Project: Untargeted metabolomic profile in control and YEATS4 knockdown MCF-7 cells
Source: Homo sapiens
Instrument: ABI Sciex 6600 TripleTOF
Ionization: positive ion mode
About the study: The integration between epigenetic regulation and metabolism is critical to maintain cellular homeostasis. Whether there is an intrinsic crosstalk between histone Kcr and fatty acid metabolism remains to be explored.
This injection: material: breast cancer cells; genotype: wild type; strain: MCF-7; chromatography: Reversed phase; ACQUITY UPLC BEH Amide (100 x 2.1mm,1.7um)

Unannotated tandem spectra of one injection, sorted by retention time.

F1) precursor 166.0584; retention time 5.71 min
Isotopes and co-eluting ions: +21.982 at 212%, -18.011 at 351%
strong (>30%): 56.050 74.025
medium (5-30%): 46.031 75.028 102.056 103.057 120.086 149.034
weak (<5%): 41.038 57.038 58.068 65.009 84.048 85.031 91.054 112.015

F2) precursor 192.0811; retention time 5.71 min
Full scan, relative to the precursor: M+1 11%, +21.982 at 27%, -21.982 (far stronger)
strong (>30%): 58.997 74.023 97.031 102.092
medium (5-30%): 40.959 42.915 43.902 45.037 56.051 61.029 70.095 78.022 82.068 89.918 103.042 119.041 120.081 121.980 124.112 124.878 125.141 129.958 131.071 132.923 134.902 135.070 136.096 143.997 146.101 146.867 148.184 149.058 151.131 152.959 159.964 165.110

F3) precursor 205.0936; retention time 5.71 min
strong (>30%): 58.043 62.985 84.044 85.031 102.084 119.004 121.036 136.074 140.131 142.814 143.056 145.033 145.933 146.064 146.957 147.069 155.071 159.137 159.882 160.934 161.127 162.136 165.862 166.844 168.882 170.060 174.051 174.799 175.800 177.155 180.958 182.916 183.083 183.910 186.043 187.833

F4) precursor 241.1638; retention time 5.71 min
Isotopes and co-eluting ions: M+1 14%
strong (>30%): 98.977 241.163
medium (5-30%): 58.066 84.079 128.110 196.101
weak (<5%): 54.988 59.053 70.067 81.035 86.060 98.104 100.112 116.112 122.062 124.078 144.105 144.991 151.173 156.041 156.965 157.173 159.034 159.146 160.112 160.906 161.075 161.196 162.126 163.104 165.045 189.006 199.106 206.125 213.987 223.987

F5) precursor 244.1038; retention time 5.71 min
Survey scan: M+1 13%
strong (>30%): 72.082
medium (5-30%): 70.065 84.044 98.977 116.076 241.167
weak (<5%): 42.034 46.954 56.050 58.067 83.060 90.093 96.908 101.010 110.080 111.056 128.951 130.061 141.984 178.813 181.109 226.119

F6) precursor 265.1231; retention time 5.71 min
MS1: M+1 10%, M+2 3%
strong (>30%): 122.076
medium (5-30%): 81.046 144.053

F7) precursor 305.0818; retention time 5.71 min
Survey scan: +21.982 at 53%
strong (>30%): 122.076
medium (5-30%): 81.049 120.006 144.050 164.033

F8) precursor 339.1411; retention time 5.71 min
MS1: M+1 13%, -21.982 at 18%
strong (>30%): 282.118 309.125 339.146
medium (5-30%): 100.126 104.065 120.006 125.002 128.951 141.966 156.025 164.033 167.042 184.079 185.062 195.083 203.085 208.874 214.100 216.076 217.071 218.185 218.901 219.859 221.057 221.891 226.976 232.105 233.174 234.094 235.181 235.843 236.037 242.049 252.102 308.118 321.130

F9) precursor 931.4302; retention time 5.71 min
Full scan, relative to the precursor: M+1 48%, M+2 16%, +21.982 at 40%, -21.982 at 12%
strong (>30%): 931.426
weak (<5%): 77.073 102.865 139.902 147.018 186.048 215.226 248.219 252.102 264.102 282.113 285.862 303.833 309.120 314.760 329.147 330.232 332.657 339.153 404.472 462.818 485.713 488.066 494.055 509.918 562.922 633.161 654.042 655.430 676.687 682.839 701.924 708.859 725.396 728.947 922.863

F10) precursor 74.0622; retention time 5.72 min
strong (>30%): 41.068 42.037 43.022 44.053 44.393 51.034 52.051 53.017 54.019 56.052 57.037 58.030 58.404 58.825 59.330 59.823 59.963 60.158 60.379 61.500 61.656 62.661 63.073 63.654 64.247 64.513 64.775 65.970 68.023 68.218 68.605 68.913 69.965 71.008 74.063

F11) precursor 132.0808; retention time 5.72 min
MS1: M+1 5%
strong (>30%): 44.050 68.051
medium (5-30%): 41.039 43.030 86.063 90.058
weak (<5%): 42.034 58.066 62.929 72.057

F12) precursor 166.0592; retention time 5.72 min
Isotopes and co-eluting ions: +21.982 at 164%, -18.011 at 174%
strong (>30%): 56.050 74.025
medium (5-30%): 46.029 75.027 102.059 120.089
weak (<5%): 68.052 84.049 85.029 103.056 121.032 149.036

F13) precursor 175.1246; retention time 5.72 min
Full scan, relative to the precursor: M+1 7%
strong (>30%): 70.068
medium (5-30%): 60.056 116.072
weak (<5%): 112.077 130.101

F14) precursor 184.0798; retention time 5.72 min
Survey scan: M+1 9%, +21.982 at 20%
strong (>30%): 71.074 86.100 98.986 125.001
medium (5-30%): 45.034 56.049 60.083 70.065 82.997 104.109 184.079
weak (<5%): 58.064 58.969 80.970 82.064 101.017 102.091 111.007 112.078 121.045 130.095 138.134 149.034 154.002 161.075 166.063

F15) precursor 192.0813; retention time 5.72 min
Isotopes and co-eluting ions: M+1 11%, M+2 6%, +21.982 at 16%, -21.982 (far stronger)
strong (>30%): 58.067 86.099 125.001
medium (5-30%): 43.018 55.018 56.053 71.082 78.990 80.098 96.005 100.081 102.097 119.056 123.093 125.902 127.941 128.890 131.100 131.964 133.957 135.054 136.889 140.144 142.136 147.059 148.117 149.108 153.043 155.010 155.811 156.937 159.085 161.118 162.054 164.859 170.164

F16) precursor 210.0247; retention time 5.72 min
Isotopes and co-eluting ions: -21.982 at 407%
strong (>30%): 40.965 42.032 59.047 70.064 77.971 88.076 89.124 106.090 109.084 117.993 119.001 122.065 123.079 124.841 128.938 146.026 150.106 164.051 192.093 208.119
medium (5-30%): 47.926 49.007 147.846 148.100 149.006 149.116 150.970 153.168 153.908 154.093 155.884 158.944 163.131 164.873 166.063 167.118

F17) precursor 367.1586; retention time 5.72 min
strong (>30%): 122.076 228.080
medium (5-30%): 128.959 176.154 182.069 210.062 213.134 246.082
weak (<5%): 47.037 70.064 81.046 90.074 102.988 112.967 116.016 146.016 152.041 155.092 164.031 195.116 224.118 226.049 233.995 235.073 235.869 241.106 244.164 249.845 266.971 268.118 268.860 269.281 326.915 332.114 349.151 359.279

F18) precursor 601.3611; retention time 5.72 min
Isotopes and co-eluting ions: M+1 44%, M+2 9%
strong (>30%): 407.241 601.354
medium (5-30%): 70.064 71.089 116.071 124.926 126.058 128.956 130.986 155.087 164.035 195.114 213.136 217.123 250.901 256.148 292.159 310.188 338.201 406.016 417.075 427.004 428.943 435.007 436.929 440.252 447.904 448.937 451.143 461.108 479.974 486.307 504.104 504.297 557.260 591.945

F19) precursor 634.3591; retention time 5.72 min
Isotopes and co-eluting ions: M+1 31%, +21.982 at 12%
strong (>30%): 634.356
weak (<5%): 210.023 237.150 398.230 469.274 487.274 617.340 632.400

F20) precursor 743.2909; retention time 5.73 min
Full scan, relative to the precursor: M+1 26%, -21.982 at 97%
strong (>30%): 634.363 743.290
weak (<5%): 487.278 713.299

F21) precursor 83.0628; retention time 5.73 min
strong (>30%): 42.035
medium (5-30%): 43.044 43.944 45.033 45.979 52.895 53.060 54.038 55.052 56.054 57.974 64.054 65.934 66.036 72.013 76.893

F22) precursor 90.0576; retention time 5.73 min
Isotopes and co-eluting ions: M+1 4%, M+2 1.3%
strong (>30%): 44.050
medium (5-30%): 44.998
weak (<5%): 43.019

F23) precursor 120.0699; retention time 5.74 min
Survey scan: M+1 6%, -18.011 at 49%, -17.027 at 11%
strong (>30%): 56.050
medium (5-30%): 57.034 58.067 59.073 74.062 102.093
weak (<5%): 46.030

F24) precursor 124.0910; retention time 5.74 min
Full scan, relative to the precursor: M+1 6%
strong (>30%): 42.034
medium (5-30%): 56.051
weak (<5%): 57.036 59.075 74.063 81.044 82.054 83.060 95.064

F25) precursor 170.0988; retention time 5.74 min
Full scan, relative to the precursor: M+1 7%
strong (>30%): 83.063 124.090
medium (5-30%): 56.050 68.050 81.046 96.071 97.078 109.078
weak (<5%): 95.060 107.064 125.072

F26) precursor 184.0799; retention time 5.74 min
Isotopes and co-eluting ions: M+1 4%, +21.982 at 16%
strong (>30%): 71.074 86.097 98.984 124.090 125.003
medium (5-30%): 45.035 56.049 59.075 60.079 81.049 83.064 95.061 96.069 104.112 109.077
weak (<5%): 58.067 68.051 80.050 97.077 101.011 166.072

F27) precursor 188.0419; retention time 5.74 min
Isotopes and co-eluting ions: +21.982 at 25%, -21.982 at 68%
strong (>30%): 72.085 84.047 100.077 125.001
medium (5-30%): 42.935 55.018 56.966 58.067 60.048 68.052 70.064 71.074 74.060 83.086 86.099 87.032 97.063 98.990 106.134 111.004 112.114 114.091 130.054 131.124 135.862 136.871 137.980 139.050 139.827 142.054 146.921 166.064 170.069 173.095 174.095 182.001

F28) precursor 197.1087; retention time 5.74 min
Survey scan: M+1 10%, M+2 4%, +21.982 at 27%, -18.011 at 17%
strong (>30%): 95.061 110.074
medium (5-30%): 68.051 83.067 93.044
weak (<5%): 42.035 82.056 99.057 121.042

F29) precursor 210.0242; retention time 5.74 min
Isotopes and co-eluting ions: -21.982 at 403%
strong (>30%): 40.962 59.051 95.060 110.073 117.985 119.001 146.023 152.090
medium (5-30%): 44.050 48.939 50.961 51.934 56.051 57.030 82.054 83.065 88.074 89.969 97.996 99.036 106.092 108.081 128.008 130.899 134.073 140.101 147.064 151.089 151.882 154.124 156.193 156.865 158.871 164.199 175.066 193.064

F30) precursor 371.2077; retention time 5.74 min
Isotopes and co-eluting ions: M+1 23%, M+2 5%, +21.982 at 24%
strong (>30%): 70.069 116.075 155.087 256.139
medium (5-30%): 74.060 84.047 89.121 111.048 114.070 127.094 129.059 159.080 199.111 210.129 212.105 217.127 228.146 238.125 353.218
weak (<5%): 44.051 63.930 104.994 113.073 129.929 142.047 144.935 153.107 171.117 175.120 181.103 184.117 185.089 204.821 238.939 244.951 306.809

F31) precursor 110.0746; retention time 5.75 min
strong (>30%): 56.052 66.032 81.051 82.062 83.068 93.049 94.057
medium (5-30%): 43.975 49.922 52.046 54.032 55.047 64.973 71.088 73.969 77.040 79.066 80.053 84.945 88.084 90.122 92.093 100.044

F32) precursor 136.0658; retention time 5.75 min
strong (>30%): 119.039 136.065
medium (5-30%): 65.043 67.030 77.043 91.057 92.027 94.042 109.055
weak (<5%): 40.020 41.903 44.034 45.045 53.038 53.988 55.022 58.910 59.907 61.048 63.047 64.027 71.979 72.887 73.065 74.000 104.023 104.923 107.051 110.914 111.957 112.073 115.077 116.067 116.939 117.057 118.081

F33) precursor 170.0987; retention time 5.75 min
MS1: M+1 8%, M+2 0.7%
strong (>30%): 83.063 124.090
medium (5-30%): 56.051 68.050 81.046 96.070 97.078 109.079
weak (<5%): 41.040 82.067 93.047 95.063 107.065 125.074

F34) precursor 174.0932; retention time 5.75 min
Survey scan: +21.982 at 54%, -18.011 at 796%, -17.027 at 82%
strong (>30%): 83.065 84.049 124.094
medium (5-30%): 41.039 45.045 56.051 62.982 67.043 68.052 70.068 81.048 85.034 87.057 93.045 95.066 96.071 97.076 98.978 100.049 101.018 109.080 111.057 114.062 128.112 130.053 132.046
weak (<5%): 43.018 44.015 46.029 58.066 69.028 71.074 72.047 82.034 86.060 91.044

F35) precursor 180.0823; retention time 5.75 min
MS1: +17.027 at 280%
strong (>30%): 45.036 56.967 84.044 98.986 110.073 117.048 134.070
medium (5-30%): 73.973 78.956 85.032 87.046 89.058 90.997 92.898 93.031 94.050 98.011 111.053 112.038 120.961 121.077 122.082 123.013 129.069 130.060 135.149 136.964 137.084 138.025 139.990 144.013 147.071 148.899 149.967 152.079 160.114

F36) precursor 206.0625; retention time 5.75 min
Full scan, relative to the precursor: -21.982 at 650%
strong (>30%): 40.967 58.995 62.982 68.049 70.068 71.074 72.046 73.097 80.053 83.001 85.034 86.098 87.026 91.041 94.068 111.011 120.083 120.999 124.033 137.989 142.029 148.054 150.079 156.122 170.135 184.089
medium (5-30%): 46.017 48.050 50.034 53.065 54.063 136.937 139.050 139.180 139.884 141.138

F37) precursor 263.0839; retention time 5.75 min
strong (>30%): 86.101 104.996 122.073 204.012 263.087
medium (5-30%): 81.031 99.045 139.070 161.115 167.219 169.915 171.099 172.045 174.110 175.048 177.186 178.036 178.851 181.810 181.977 182.083 185.970 187.026 192.850 195.824 197.088 200.100 200.781 205.081 205.226 206.040 207.050 207.242 221.856 241.163 241.272

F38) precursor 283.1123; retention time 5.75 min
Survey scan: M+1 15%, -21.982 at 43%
strong (>30%): 81.046 123.058 141.991 144.046 152.036 155.044 180.005 212.077 266.081 283.112
medium (5-30%): 56.049 85.035 93.070 109.045 117.987 122.075 124.087 134.074 139.104 151.055 161.925 169.068 181.036 189.026 191.087 195.191 202.797 205.063 206.129 207.076 223.996 226.079 238.087 249.066 255.135 265.124

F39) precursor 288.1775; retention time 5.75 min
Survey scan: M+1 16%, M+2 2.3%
strong (>30%): 70.067 86.061 116.073 128.959 158.098 175.124
medium (5-30%): 44.050 60.059 62.985 72.088 74.025 78.924 84.965 99.101 112.090 112.964 114.056 115.091 120.009 123.056 129.112 130.104 133.087 140.991 141.116 142.073 143.090 144.932 151.053 153.031 167.050 168.119 168.966 182.009 209.153 288.174

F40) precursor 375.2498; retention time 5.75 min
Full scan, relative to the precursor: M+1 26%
strong (>30%): 70.065 114.059 115.091 116.074 144.933 157.115 175.126 176.881 210.031 219.153 245.131 262.164 358.228 375.250
medium (5-30%): 60.060 86.062 112.099 128.962 129.935 140.077 158.100 165.101 169.068 185.101 187.231 198.054 199.131 201.130 216.079 227.069 234.064 244.151 284.163 288.136 300.002 302.781
